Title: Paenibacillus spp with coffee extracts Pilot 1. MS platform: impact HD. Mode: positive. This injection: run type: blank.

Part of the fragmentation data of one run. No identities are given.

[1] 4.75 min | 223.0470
BEGIN PEAKS
- 73.0142 | 7
- 132.9888 | 4
- 151.0003 | 11
- 169.0141 | 12
- 190.9819 | 58
- 191.9820 | 6
- 192.9797 | 5
- 196.9565 | 8
- 207.0145 | 44
- 208.0168 | 4
- 208.9935 | 100
- 209.9937 | 11
- 210.9894 | 8
- 214.9674 | 6
END PEAKS

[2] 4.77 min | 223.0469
BEGIN PEAKS
- 73.0145 | 5
- 132.9886 | 4
- 151.0009 | 6
- 169.0134 | 8
- 190.9818 | 69
- 191.9817 | 5
- 192.9791 | 6
- 196.9561 | 5
- 207.0143 | 48
- 208.9933 | 100
- 209.9949 | 12
- 210.9915 | 10
- 214.9687 | 5
END PEAKS

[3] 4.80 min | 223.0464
BEGIN PEAKS
- 98.9470 | 11
- 114.9790 | 12
- 151.0007 | 12
- 169.0123 | 9
- 190.9809 | 52
- 207.0151 | 46
- 208.9939 | 100
- 209.9998 | 8
END PEAKS

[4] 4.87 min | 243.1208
BEGIN PEAKS
- 71.9192 | 5
- 98.0300 | 7
- 98.9460 | 100
- 116.9587 | 23
- 120.0550 | 15
- 134.9735 | 12
- 139.9778 | 10
- 154.0521 | 15
END PEAKS

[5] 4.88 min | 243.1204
BEGIN PEAKS
- 98.9462 | 100
- 116.9590 | 37
- 120.0538 | 12
- 120.9552 | 4
- 134.9715 | 15
- 154.0508 | 8
- 243.1214 | 8
END PEAKS

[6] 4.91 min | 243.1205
BEGIN PEAKS
- 70.0331 | 5
- 98.9464 | 100
- 102.9406 | 6
- 116.9590 | 38
- 120.0537 | 23
- 124.0604 | 11
- 134.9718 | 25
- 152.9854 | 10
- 154.0514 | 10
- 172.0939 | 5
- 178.9840 | 4
- 243.1211 | 5
END PEAKS

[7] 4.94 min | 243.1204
BEGIN PEAKS
- 98.0310 | 8
- 98.9463 | 100
- 116.9596 | 38
- 120.0537 | 15
- 124.0598 | 8
- 134.9695 | 13
- 152.9847 | 5
- 154.0505 | 8
END PEAKS

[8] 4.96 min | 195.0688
BEGIN PEAKS
- 83.0298 | 8
- 98.0314 | 5
- 109.0128 | 5
- 110.0435 | 29
- 123.0166 | 20
- 138.0418 | 100
- 195.0687 | 21
END PEAKS

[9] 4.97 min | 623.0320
BEGIN PEAKS
- 289.9313 | 8
- 331.9435 | 14
- 351.9508 | 10
- 393.9630 | 22
- 413.9698 | 14
- 415.9650 | 14
- 455.9823 | 20
- 457.9778 | 7
- 475.9884 | 23
- 477.9850 | 37
- 540.0038 | 100
- 541.0050 | 9
- 558.0141 | 32
- 623.0313 | 78
END PEAKS

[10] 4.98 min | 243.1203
BEGIN PEAKS
- 98.9463 | 100
- 116.9595 | 40
- 120.0555 | 9
- 134.9723 | 10
- 152.9872 | 8
- 154.0491 | 11
END PEAKS

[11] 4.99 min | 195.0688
BEGIN PEAKS
- 83.0288 | 7
- 98.0309 | 5
- 110.0428 | 27
- 123.0163 | 17
- 138.0416 | 100
- 154.0506 | 4
- 195.0686 | 21
END PEAKS

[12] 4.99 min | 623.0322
BEGIN PEAKS
- 269.9243 | 6
- 289.9307 | 8
- 331.9433 | 15
- 351.9504 | 9
- 393.9630 | 24
- 413.9700 | 15
- 415.9648 | 13
- 455.9838 | 20
- 475.9895 | 24
- 477.9852 | 39
- 540.0034 | 100
- 541.0074 | 10
- 558.0152 | 32
- 623.0309 | 77
END PEAKS

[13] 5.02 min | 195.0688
BEGIN PEAKS
- 83.0289 | 10
- 98.0310 | 6
- 109.0126 | 6
- 110.0431 | 24
- 123.0171 | 18
- 138.0415 | 100
- 154.0511 | 5
- 195.0687 | 22
END PEAKS

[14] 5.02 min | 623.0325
BEGIN PEAKS
- 289.9318 | 8
- 331.9435 | 12
- 351.9501 | 10
- 393.9647 | 21
- 413.9700 | 16
- 415.9664 | 14
- 455.9826 | 19
- 457.9783 | 6
- 475.9886 | 21
- 477.9854 | 40
- 540.0040 | 100
- 541.0057 | 8
- 558.0148 | 34
- 623.0316 | 80
END PEAKS

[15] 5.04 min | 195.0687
BEGIN PEAKS
- 70.0312 | 5
- 83.0292 | 9
- 109.0122 | 6
- 110.0435 | 24
- 123.0168 | 18
- 138.0417 | 100
- 139.0440 | 5
- 154.0512 | 5
- 195.0683 | 22
END PEAKS

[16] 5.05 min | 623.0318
BEGIN PEAKS
- 289.9319 | 7
- 331.9438 | 14
- 351.9516 | 10
- 393.9639 | 23
- 413.9701 | 16
- 415.9667 | 13
- 455.9819 | 19
- 457.9791 | 7
- 475.9896 | 24
- 477.9857 | 35
- 540.0032 | 100
- 541.0066 | 9
- 558.0146 | 31
- 623.0313 | 72
END PEAKS

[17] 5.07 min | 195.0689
BEGIN PEAKS
- 83.0293 | 11
- 98.0317 | 4
- 109.0113 | 5
- 110.0438 | 31
- 123.0167 | 16
- 138.0415 | 100
- 139.0435 | 4
- 154.0520 | 4
- 195.0683 | 21
END PEAKS

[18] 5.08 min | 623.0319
BEGIN PEAKS
- 287.9364 | 6
- 289.9315 | 7
- 331.9434 | 12
- 351.9514 | 10
- 393.9642 | 24
- 413.9706 | 14
- 415.9673 | 13
- 455.9826 | 20
- 475.9894 | 22
- 477.9854 | 41
- 540.0042 | 100
- 541.0076 | 11
- 558.0153 | 31
- 623.0319 | 81
END PEAKS

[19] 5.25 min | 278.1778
BEGIN PEAKS
- 91.0241 | 9
- 105.0420 | 5
- 117.0455 | 10
- 149.0007 | 100
- 155.0620 | 4
- 178.0577 | 9
- 191.0654 | 15
- 192.0756 | 5
- 204.0770 | 7
- 205.0841 | 4
- 218.0927 | 13
- 266.9869 | 9
END PEAKS

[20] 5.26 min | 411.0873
BEGIN PEAKS
- 225.0465 | 5
- 227.0262 | 8
- 262.9648 | 5
- 301.0440 | 3
- 409.1901 | 15
- 411.0878 | 100
END PEAKS

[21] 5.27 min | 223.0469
BEGIN PEAKS
- 151.0015 | 11
- 169.0138 | 17
- 189.0026 | 5
- 190.9822 | 81
- 191.9808 | 6
- 192.9771 | 8
- 196.9554 | 10
- 207.0141 | 59
- 208.0131 | 13
- 208.9936 | 100
- 209.9946 | 14
- 210.9921 | 8
- 214.9692 | 7
END PEAKS

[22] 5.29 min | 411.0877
BEGIN PEAKS
- 104.9641 | 9
- 207.0119 | 5
- 223.0216 | 11
- 223.0449 | 10
- 224.0457 | 5
- 225.0260 | 6
- 226.0239 | 7
- 227.0224 | 5
- 409.1961 | 15
- 411.0851 | 100
END PEAKS

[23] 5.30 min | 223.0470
BEGIN PEAKS
- 73.0132 | 5
- 132.9884 | 5
- 151.0018 | 6
- 169.0168 | 10
- 190.9815 | 69
- 191.9848 | 7
- 192.9778 | 6
- 196.9581 | 7
- 207.0141 | 68
- 208.0132 | 6
- 208.9932 | 100
- 209.9962 | 14
- 210.9908 | 10
- 214.9733 | 6
END PEAKS

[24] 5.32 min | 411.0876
BEGIN PEAKS
- 225.0298 | 3
- 227.0227 | 5
- 262.9622 | 4
- 409.1907 | 6
- 411.0866 | 100
END PEAKS

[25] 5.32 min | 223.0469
BEGIN PEAKS
- 73.0137 | 8
- 151.0005 | 4
- 169.0113 | 10
- 178.9439 | 5
- 190.9818 | 51
- 191.9825 | 10
- 192.9783 | 4
- 207.0144 | 49
- 208.0175 | 4
- 208.9943 | 100
- 209.9942 | 7
- 210.9895 | 9
- 214.9691 | 5
END PEAKS

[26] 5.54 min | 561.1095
BEGIN PEAKS
- 225.0335 | 5
- 357.0580 | 5
- 411.0829 | 5
- 486.4311 | 6
- 559.1462 | 5
- 561.1078 | 100
END PEAKS

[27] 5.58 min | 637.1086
BEGIN PEAKS
- 91.0252 | 5
- 128.9268 | 10
- 519.2583 | 7
- 637.1069 | 100
END PEAKS

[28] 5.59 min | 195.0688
BEGIN PEAKS
- 70.0313 | 7
- 83.0285 | 10
- 98.0305 | 7
- 109.0117 | 7
- 110.0430 | 34
- 123.0159 | 17
- 138.0417 | 100
- 139.0441 | 5
- 154.0519 | 4
- 195.0694 | 24
END PEAKS

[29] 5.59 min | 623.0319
BEGIN PEAKS
- 289.9308 | 7
- 331.9441 | 13
- 351.9520 | 9
- 393.9629 | 26
- 413.9706 | 16
- 415.9658 | 17
- 455.9817 | 20
- 457.9765 | 7
- 475.9891 | 24
- 477.9868 | 43
- 540.0042 | 100
- 541.0072 | 10
- 558.0146 | 36
- 623.0320 | 77
END PEAKS

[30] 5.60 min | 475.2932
BEGIN PEAKS
- 104.9643 | 7
- 186.9764 | 5
- 251.0334 | 100
- 252.0344 | 13
- 307.0982 | 77
- 308.1037 | 22
- 363.1636 | 72
- 364.1644 | 16
- 419.2337 | 4
- 473.3434 | 5
END PEAKS

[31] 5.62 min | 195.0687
BEGIN PEAKS
- 70.0320 | 4
- 83.0290 | 10
- 98.0311 | 5
- 109.0117 | 5
- 110.0440 | 22
- 123.0164 | 17
- 138.0418 | 100
- 139.0443 | 4
- 154.0501 | 6
- 195.0685 | 22
END PEAKS

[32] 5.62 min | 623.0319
BEGIN PEAKS
- 269.9218 | 6
- 331.9441 | 13
- 351.9497 | 12
- 393.9629 | 26
- 413.9707 | 16
- 415.9663 | 17
- 455.9819 | 19
- 457.9769 | 7
- 475.9898 | 22
- 477.9849 | 42
- 540.0038 | 100
- 541.0069 | 10
- 558.0155 | 37
- 623.0318 | 84
END PEAKS

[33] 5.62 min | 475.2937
BEGIN PEAKS
- 251.0319 | 100
- 252.0373 | 12
- 307.0976 | 89
- 308.1012 | 19
- 363.1639 | 62
- 364.1666 | 21
- 419.2310 | 5
END PEAKS

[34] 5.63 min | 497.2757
BEGIN PEAKS
- 90.9478 | 5
- 104.9663 | 5
- 235.0331 | 4
- 385.1401 | 4
- 441.2112 | 45
- 442.2093 | 8
- 497.2757 | 100
END PEAKS

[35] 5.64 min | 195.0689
BEGIN PEAKS
- 83.0285 | 11
- 98.0323 | 6
- 109.0117 | 4
- 110.0439 | 25
- 123.0162 | 20
- 138.0414 | 100
- 139.0463 | 4
- 154.0500 | 6
- 195.0683 | 26
END PEAKS

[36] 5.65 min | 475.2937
BEGIN PEAKS
- 251.0321 | 100
- 252.0351 | 15
- 307.0981 | 93
- 308.1024 | 18
- 363.1637 | 62
- 364.1650 | 16
END PEAKS

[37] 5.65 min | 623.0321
BEGIN PEAKS
- 289.9326 | 9
- 331.9430 | 13
- 351.9515 | 9
- 393.9628 | 25
- 413.9702 | 15
- 415.9664 | 13
- 455.9825 | 18
- 457.9807 | 6
- 475.9895 | 25
- 477.9854 | 40
- 540.0034 | 100
- 541.0075 | 10
- 558.0140 | 36
- 623.0308 | 75
END PEAKS

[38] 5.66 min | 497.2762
BEGIN PEAKS
- 385.1444 | 4
- 441.2102 | 36
- 442.2142 | 14
- 443.2154 | 3
- 497.2737 | 100
END PEAKS

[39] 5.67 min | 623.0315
BEGIN PEAKS
- 289.9308 | 9
- 331.9428 | 13
- 351.9506 | 11
- 393.9637 | 27
- 413.9722 | 16
- 415.9668 | 17
- 455.9828 | 21
- 457.9787 | 8
- 475.9890 | 27
- 477.9861 | 35
- 540.0035 | 100
- 541.0075 | 9
- 558.0145 | 31
- 623.0317 | 74
END PEAKS

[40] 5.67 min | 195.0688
BEGIN PEAKS
- 83.0296 | 11
- 98.0296 | 7
- 109.0113 | 5
- 110.0438 | 31
- 123.0159 | 16
- 138.0416 | 100
- 139.0457 | 7
- 154.0514 | 7
- 195.0688 | 26
END PEAKS

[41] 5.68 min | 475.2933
BEGIN PEAKS
- 251.0326 | 100
- 252.0356 | 15
- 307.0980 | 77
- 308.1007 | 11
- 363.1637 | 59
- 364.1666 | 15
END PEAKS

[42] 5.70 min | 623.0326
BEGIN PEAKS
- 289.9307 | 9
- 331.9445 | 17
- 351.9510 | 11
- 393.9635 | 26
- 413.9706 | 17
- 415.9667 | 16
- 455.9830 | 24
- 457.9788 | 7
- 475.9897 | 27
- 477.9858 | 39
- 540.0045 | 100
- 541.0061 | 9
- 558.0149 | 36
- 623.0311 | 70
END PEAKS

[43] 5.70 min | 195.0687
BEGIN PEAKS
- 83.0295 | 11
- 98.0303 | 4
- 109.0109 | 6
- 110.0434 | 26
- 123.0165 | 21
- 138.0421 | 100
- 139.0451 | 7
- 195.0679 | 26
END PEAKS

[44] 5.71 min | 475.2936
BEGIN PEAKS
- 223.0463 | 6
- 225.0274 | 5
- 251.0321 | 100
- 252.0348 | 13
- 299.0511 | 9
- 307.0992 | 79
- 308.1023 | 14
- 363.1633 | 49
- 364.1679 | 11
END PEAKS

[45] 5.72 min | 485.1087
BEGIN PEAKS
- 186.9749 | 2
- 223.0451 | 3
- 224.0474 | 3
- 225.0258 | 4
- 226.0257 | 1
- 227.0260 | 4
- 251.0269 | 1
- 282.0375 | 1
- 283.0392 | 2
- 299.0563 | 2
- 300.0525 | 2
- 301.0482 | 5
- 302.0485 | 1
- 485.1079 | 100
END PEAKS

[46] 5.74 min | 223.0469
BEGIN PEAKS
- 118.9740 | 5
- 132.9898 | 7
- 151.0001 | 10
- 169.0149 | 15
- 178.9444 | 5
- 189.0037 | 5
- 190.9822 | 74
- 191.9816 | 13
- 196.9571 | 6
- 207.0139 | 76
- 208.0181 | 7
- 208.9939 | 100
- 209.9939 | 15
- 210.9897 | 17
END PEAKS

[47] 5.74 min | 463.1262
BEGIN PEAKS
- 167.0340 | 8
- 207.0144 | 20
- 223.0471 | 51
- 224.0476 | 13
- 225.0268 | 93
- 226.0268 | 22
- 227.0226 | 12
- 281.0383 | 31
- 282.0388 | 10
- 283.0199 | 11
- 284.9974 | 14
- 299.0501 | 100
- 300.0510 | 31
- 301.0479 | 16
END PEAKS

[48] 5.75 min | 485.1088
BEGIN PEAKS
- 223.0444 | 2
- 224.0503 | 1
- 225.0269 | 4
- 226.0280 | 2
- 227.0256 | 5
- 251.0278 | 2
- 252.0170 | 1
- 281.0366 | 1
- 283.0363 | 1
- 299.0516 | 3
- 300.0508 | 2
- 301.0495 | 4
- 302.0472 | 1
- 485.1086 | 100
END PEAKS

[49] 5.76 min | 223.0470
BEGIN PEAKS
- 73.0155 | 4
- 151.0012 | 10
- 162.9488 | 4
- 169.0143 | 14
- 189.0040 | 4
- 190.9817 | 72
- 191.9820 | 8
- 196.9568 | 6
- 207.0143 | 52
- 208.0144 | 7
- 208.9935 | 100
- 209.9942 | 12
- 210.9918 | 12
- 214.9694 | 5
END PEAKS

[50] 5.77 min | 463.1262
BEGIN PEAKS
- 167.0340 | 7
- 207.0147 | 22
- 223.0469 | 51
- 224.0481 | 14
- 225.0267 | 100
- 226.0271 | 23
- 227.0214 | 12
- 281.0386 | 30
- 282.0396 | 10
- 283.0197 | 13
- 284.9971 | 15
- 299.0501 | 100
- 300.0509 | 32
- 301.0484 | 16
END PEAKS

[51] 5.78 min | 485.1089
BEGIN PEAKS
- 104.9636 | 1
- 223.0473 | 2
- 224.0481 | 1
- 225.0296 | 3
- 226.0292 | 3
- 227.0230 | 5
- 251.0266 | 1
- 283.0359 | 2
- 299.0477 | 2
- 300.0488 | 3
- 301.0472 | 4
- 302.0450 | 1
- 303.0447 | 1
- 485.1078 | 100
END PEAKS

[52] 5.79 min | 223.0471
BEGIN PEAKS
- 73.0139 | 7
- 151.0020 | 7
- 169.0130 | 7
- 189.0032 | 6
- 190.9817 | 72
- 191.9797 | 5
- 192.9781 | 6
- 207.0141 | 58
- 208.0183 | 8
- 208.9945 | 100
- 209.9956 | 11
- 210.9898 | 5
END PEAKS

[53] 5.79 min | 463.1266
BEGIN PEAKS
- 167.0342 | 8
- 207.0146 | 21
- 223.0473 | 50
- 224.0475 | 14
- 225.0267 | 100
- 226.0273 | 23
- 227.0227 | 13
- 281.0387 | 30
- 282.0399 | 11
- 283.0196 | 11
- 284.9973 | 15
- 299.0501 | 100
- 300.0511 | 34
- 301.0487 | 15
END PEAKS

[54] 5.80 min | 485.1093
BEGIN PEAKS
- 104.9656 | 2
- 128.9276 | 2
- 186.9757 | 2
- 209.0134 | 1
- 223.0475 | 3
- 225.0398 | 6
- 226.0302 | 3
- 227.0241 | 6
- 228.0229 | 1
- 251.0265 | 2
- 283.0396 | 2
- 285.0164 | 2
- 301.0468 | 8
- 485.1089 | 100
END PEAKS

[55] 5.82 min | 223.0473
BEGIN PEAKS
- 150.9993 | 7
- 164.9632 | 6
- 169.0159 | 6
- 178.9410 | 5
- 180.9575 | 8
- 190.9815 | 61
- 191.9846 | 11
- 196.9556 | 12
- 207.0147 | 51
- 208.0122 | 9
- 208.9938 | 100
- 209.9929 | 7
END PEAKS

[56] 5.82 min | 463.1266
BEGIN PEAKS
- 207.0138 | 21
- 223.0467 | 50
- 224.0480 | 16
- 225.0268 | 100
- 226.0272 | 25
- 227.0220 | 13
- 266.9868 | 8
- 281.0388 | 26
- 282.0389 | 9
- 283.0191 | 13
- 284.9974 | 21
- 299.0494 | 97
- 300.0503 | 32
- 301.0486 | 15
END PEAKS

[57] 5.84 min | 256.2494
BEGIN PEAKS
- 102.0627 | 13
- 104.9627 | 8
- 130.0969 | 11
- 158.1328 | 5
- 256.2491 | 100
END PEAKS

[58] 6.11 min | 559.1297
BEGIN PEAKS
- 223.0466 | 3
- 224.0480 | 1
- 225.0440 | 2
- 226.0262 | 1
- 227.0237 | 1
- 284.9994 | 1
- 286.9942 | 2
- 299.0483 | 1
- 300.0506 | 2
- 301.0471 | 2
- 355.0610 | 1
- 357.0603 | 4
- 358.0596 | 2
- 559.1289 | 100
END PEAKS

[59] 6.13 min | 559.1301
BEGIN PEAKS
- 223.0470 | 3
- 224.0456 | 1
- 225.0427 | 3
- 226.0309 | 2
- 227.0266 | 2
- 284.9991 | 2
- 286.9944 | 2
- 299.0510 | 2
- 300.0497 | 1
- 301.0486 | 3
- 355.0612 | 2
- 357.0583 | 5
- 358.0582 | 1
- 559.1294 | 100
END PEAKS

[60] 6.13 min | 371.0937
BEGIN PEAKS
- 73.0136 | 21
- 149.0218 | 9
- 266.9852 | 44
- 267.9861 | 12
- 268.9654 | 41
- 281.0382 | 14
- 283.0186 | 16
- 284.9968 | 100
- 285.9971 | 20
- 286.9952 | 13
- 299.0499 | 37
- 300.0511 | 11
- 301.0474 | 10
- 303.0079 | 9
END PEAKS

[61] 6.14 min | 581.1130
BEGIN PEAKS
- 136.9751 | 25
- 147.0413 | 20
- 149.0211 | 22
- 167.0341 | 22
- 211.0012 | 21
- 281.0384 | 27
- 299.0501 | 83
- 344.9668 | 17
- 467.0963 | 36
- 468.0997 | 14
- 541.1188 | 100
- 542.1196 | 57
- 543.1186 | 39
- 544.1166 | 17
END PEAKS

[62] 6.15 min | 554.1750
BEGIN PEAKS
- 207.0144 | 16
- 223.0470 | 82
- 224.0479 | 20
- 225.0266 | 78
- 226.0266 | 17
- 266.9845 | 22
- 281.0392 | 27
- 284.9972 | 68
- 285.9976 | 23
- 299.0498 | 94
- 300.0505 | 26
- 355.0604 | 100
- 356.0620 | 40
- 357.0581 | 21
END PEAKS

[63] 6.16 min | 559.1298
BEGIN PEAKS
- 223.0469 | 4
- 224.0489 | 2
- 225.0282 | 5
- 226.0285 | 2
- 227.0255 | 3
- 284.9978 | 2
- 286.9959 | 4
- 299.0515 | 3
- 300.0518 | 3
- 301.0487 | 5
- 355.0608 | 2
- 356.0618 | 2
- 357.0584 | 6
- 559.1292 | 100
END PEAKS

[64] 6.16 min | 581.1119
BEGIN PEAKS
- 136.9757 | 29
- 149.0215 | 30
- 167.0351 | 27
- 211.0009 | 17
- 281.0388 | 26
- 299.0501 | 82
- 300.0513 | 24
- 344.9676 | 25
- 359.0466 | 17
- 467.0985 | 35
- 468.0997 | 17
- 541.1180 | 100
- 542.1198 | 52
- 543.1157 | 32
END PEAKS

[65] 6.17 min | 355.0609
BEGIN PEAKS
- 73.0142 | 26
- 91.0262 | 11
- 250.9519 | 7
- 266.9852 | 33
- 267.9833 | 8
- 268.9665 | 46
- 269.9642 | 15
- 270.9578 | 7
- 284.9972 | 100
- 285.9979 | 19
- 286.9930 | 10
- 303.0106 | 13
- 355.0587 | 5
END PEAKS

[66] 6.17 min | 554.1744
BEGIN PEAKS
- 207.0139 | 16
- 223.0469 | 100
- 224.0480 | 27
- 225.0268 | 87
- 226.0267 | 17
- 266.9858 | 24
- 281.0381 | 26
- 284.9969 | 72
- 285.9974 | 22
- 299.0500 | 96
- 300.0509 | 28
- 355.0608 | 100
- 356.0617 | 44
- 357.0592 | 24
END PEAKS

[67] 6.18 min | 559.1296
BEGIN PEAKS
- 223.0466 | 4
- 225.0273 | 5
- 226.0275 | 3
- 227.0238 | 3
- 284.9983 | 3
- 285.9967 | 2
- 286.9949 | 4
- 299.0493 | 4
- 300.0497 | 2
- 301.0475 | 6
- 356.0628 | 2
- 357.0593 | 5
- 358.0605 | 2
- 559.1295 | 100
END PEAKS

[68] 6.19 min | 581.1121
BEGIN PEAKS
- 136.9758 | 33
- 149.0205 | 30
- 167.0339 | 29
- 211.0015 | 19
- 281.0384 | 20
- 299.0495 | 84
- 300.0509 | 25
- 344.9640 | 19
- 359.0469 | 19
- 415.0327 | 22
- 467.0970 | 33
- 541.1185 | 100
- 542.1181 | 65
- 543.1155 | 38
END PEAKS

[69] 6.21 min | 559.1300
BEGIN PEAKS
- 223.0465 | 4
- 225.0293 | 4
- 226.0288 | 2
- 227.0241 | 3
- 284.9976 | 2
- 285.9996 | 2
- 286.9947 | 3
- 299.0484 | 3
- 300.0509 | 2
- 301.0475 | 4
- 355.0607 | 2
- 356.0601 | 2
- 357.0593 | 5
- 559.1293 | 100
END PEAKS

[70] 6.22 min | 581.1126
BEGIN PEAKS
- 136.9764 | 40
- 149.0212 | 33
- 167.0333 | 28
- 211.0004 | 20
- 281.0370 | 26
- 299.0502 | 94
- 300.0490 | 15
- 344.9665 | 18
- 415.0292 | 18
- 467.0959 | 34
- 541.1180 | 100
- 542.1176 | 61
- 543.1163 | 39
- 544.1194 | 17
END PEAKS

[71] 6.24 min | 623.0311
BEGIN PEAKS
- 289.9329 | 6
- 331.9443 | 13
- 351.9504 | 6
- 393.9631 | 22
- 413.9707 | 14
- 415.9652 | 15
- 455.9823 | 21
- 457.9767 | 6
- 475.9899 | 25
- 477.9848 | 38
- 540.0035 | 100
- 541.0050 | 10
- 558.0139 | 30
- 623.0322 | 77
END PEAKS

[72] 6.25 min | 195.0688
BEGIN PEAKS
- 81.0132 | 6
- 83.0299 | 11
- 98.0284 | 7
- 109.0117 | 15
- 110.0434 | 34
- 123.0161 | 22
- 138.0417 | 100
- 139.0429 | 4
- 154.0490 | 7
- 195.0695 | 35
END PEAKS

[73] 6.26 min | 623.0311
BEGIN PEAKS
- 289.9308 | 9
- 331.9435 | 16
- 351.9510 | 8
- 393.9646 | 28
- 413.9708 | 15
- 415.9675 | 15
- 455.9839 | 21
- 457.9774 | 9
- 475.9910 | 26
- 477.9849 | 38
- 540.0037 | 100
- 541.0068 | 12
- 558.0150 | 32
- 623.0312 | 72
END PEAKS

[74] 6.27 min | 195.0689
BEGIN PEAKS
- 70.0322 | 5
- 98.0303 | 5
- 110.0438 | 38
- 123.0174 | 17
- 138.0419 | 100
- 139.0426 | 7
- 195.0686 | 24
END PEAKS

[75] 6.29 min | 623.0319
BEGIN PEAKS
- 289.9295 | 7
- 331.9432 | 16
- 351.9502 | 8
- 393.9639 | 26
- 413.9698 | 18
- 415.9641 | 15
- 455.9828 | 16
- 457.9791 | 7
- 475.9901 | 21
- 477.9860 | 40
- 540.0032 | 100
- 541.0059 | 10
- 558.0136 | 34
- 623.0323 | 80
END PEAKS

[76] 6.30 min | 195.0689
BEGIN PEAKS
- 83.0297 | 11
- 110.0441 | 24
- 123.0164 | 16
- 138.0420 | 100
- 154.0498 | 9
- 195.0682 | 25
END PEAKS

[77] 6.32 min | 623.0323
BEGIN PEAKS
- 289.9316 | 8
- 331.9432 | 12
- 351.9512 | 7
- 393.9648 | 26
- 413.9716 | 20
- 415.9660 | 14
- 455.9836 | 17
- 457.9791 | 8
- 475.9888 | 22
- 477.9847 | 42
- 540.0036 | 100
- 541.0065 | 9
- 558.0158 | 31
- 623.0320 | 78
END PEAKS

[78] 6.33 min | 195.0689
BEGIN PEAKS
- 83.0291 | 9
- 98.0308 | 6
- 109.0134 | 7
- 110.0433 | 25
- 123.0163 | 15
- 138.0417 | 100
- 154.0526 | 5
- 195.0688 | 27
END PEAKS

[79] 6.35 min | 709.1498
BEGIN PEAKS
- 188.9518 | 2
- 224.0439 | 1
- 228.9664 | 1
- 355.0619 | 2
- 356.0591 | 1
- 359.0172 | 1
- 537.4871 | 6
- 538.4871 | 3
- 559.1329 | 2
- 560.1301 | 1
- 565.5301 | 1
- 707.1669 | 1
- 707.4802 | 1
- 709.1486 | 100
END PEAKS

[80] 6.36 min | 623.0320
BEGIN PEAKS
- 289.9312 | 11
- 331.9430 | 17
- 351.9510 | 9
- 393.9635 | 27
- 413.9716 | 16
- 415.9662 | 14
- 455.9843 | 22
- 457.9779 | 7
- 475.9892 | 25
- 477.9842 | 40
- 540.0041 | 100
- 541.0078 | 9
- 558.0135 | 33
- 623.0313 | 86
END PEAKS

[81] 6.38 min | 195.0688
BEGIN PEAKS
- 83.0294 | 8
- 98.0301 | 5
- 109.0107 | 5
- 110.0437 | 35
- 123.0163 | 23
- 138.0415 | 100
- 139.0454 | 7
- 154.0516 | 8
- 195.0695 | 28
END PEAKS

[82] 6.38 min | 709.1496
BEGIN PEAKS
- 104.9647 | 2
- 176.0435 | 2
- 186.9719 | 2
- 188.9494 | 3
- 214.9518 | 3
- 228.9639 | 3
- 357.0543 | 2
- 537.4892 | 15
- 538.4861 | 6
- 567.4952 | 2
- 692.1445 | 2
- 707.1878 | 2
- 707.4492 | 2
- 709.1500 | 100
END PEAKS

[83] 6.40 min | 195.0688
BEGIN PEAKS
- 69.0088 | 5
- 83.0289 | 9
- 98.0307 | 8
- 109.0106 | 8
- 110.0433 | 25
- 123.0163 | 18
- 138.0417 | 100
- 139.0449 | 5
- 195.0692 | 22
END PEAKS

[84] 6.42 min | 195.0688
BEGIN PEAKS
- 83.0292 | 6
- 98.0291 | 4
- 110.0445 | 20
- 123.0169 | 16
- 138.0416 | 100
- 195.0688 | 21
END PEAKS

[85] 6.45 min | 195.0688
BEGIN PEAKS
- 83.0300 | 8
- 98.0316 | 7
- 109.0120 | 5
- 110.0433 | 33
- 123.0147 | 9
- 138.0419 | 100
- 154.0499 | 5
- 195.0693 | 25
END PEAKS

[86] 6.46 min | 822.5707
BEGIN PEAKS
- 198.9562 | 4
- 228.9652 | 3
- 519.2623 | 3
- 633.1533 | 3
- 685.4391 | 5
- 686.4436 | 3
- 753.4653 | 4
- 754.4611 | 3
- 767.4864 | 4
- 772.2822 | 3
- 809.0334 | 5
- 819.8101 | 6
- 820.2869 | 4
- 822.5709 | 100
END PEAKS

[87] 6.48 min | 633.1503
BEGIN PEAKS
- 223.0466 | 2
- 225.0404 | 1
- 284.9964 | 2
- 285.9969 | 2
- 286.9948 | 2
- 299.0496 | 2
- 300.0514 | 1
- 301.0487 | 2
- 355.0602 | 2
- 356.0617 | 2
- 357.0592 | 4
- 358.0580 | 1
- 361.0159 | 1
- 633.1500 | 100
END PEAKS

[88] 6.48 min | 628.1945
BEGIN PEAKS
- 223.0465 | 52
- 224.0479 | 11
- 225.0269 | 34
- 266.9850 | 13
- 281.0383 | 16
- 284.9966 | 44
- 285.9980 | 13
- 299.0504 | 54
- 300.0504 | 18
- 355.0613 | 100
- 356.0616 | 38
- 357.0594 | 25
- 359.0196 | 27
- 371.0924 | 17
END PEAKS

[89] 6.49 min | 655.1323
BEGIN PEAKS
- 136.9757 | 20
- 211.0018 | 57
- 285.0259 | 29
- 355.0605 | 11
- 467.0977 | 100
- 468.0981 | 65
- 469.0984 | 16
- 519.2621 | 13
- 541.1176 | 97
- 542.1182 | 63
- 543.1161 | 30
- 615.1356 | 27
- 616.1408 | 16
- 655.1307 | 26
END PEAKS

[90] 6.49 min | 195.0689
BEGIN PEAKS
- 69.0118 | 5
- 83.0281 | 10
- 98.0305 | 5
- 110.0431 | 24
- 111.0279 | 4
- 123.0175 | 15
- 138.0419 | 100
- 154.0504 | 10
- 195.0683 | 24
END PEAKS

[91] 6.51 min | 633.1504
BEGIN PEAKS
- 223.0467 | 3
- 225.0291 | 3
- 284.9971 | 3
- 285.9974 | 2
- 286.9953 | 2
- 299.0497 | 3
- 300.0504 | 2
- 301.0478 | 3
- 355.0613 | 4
- 356.0622 | 3
- 357.0589 | 7
- 358.0608 | 1
- 361.0182 | 2
- 633.1498 | 100
END PEAKS
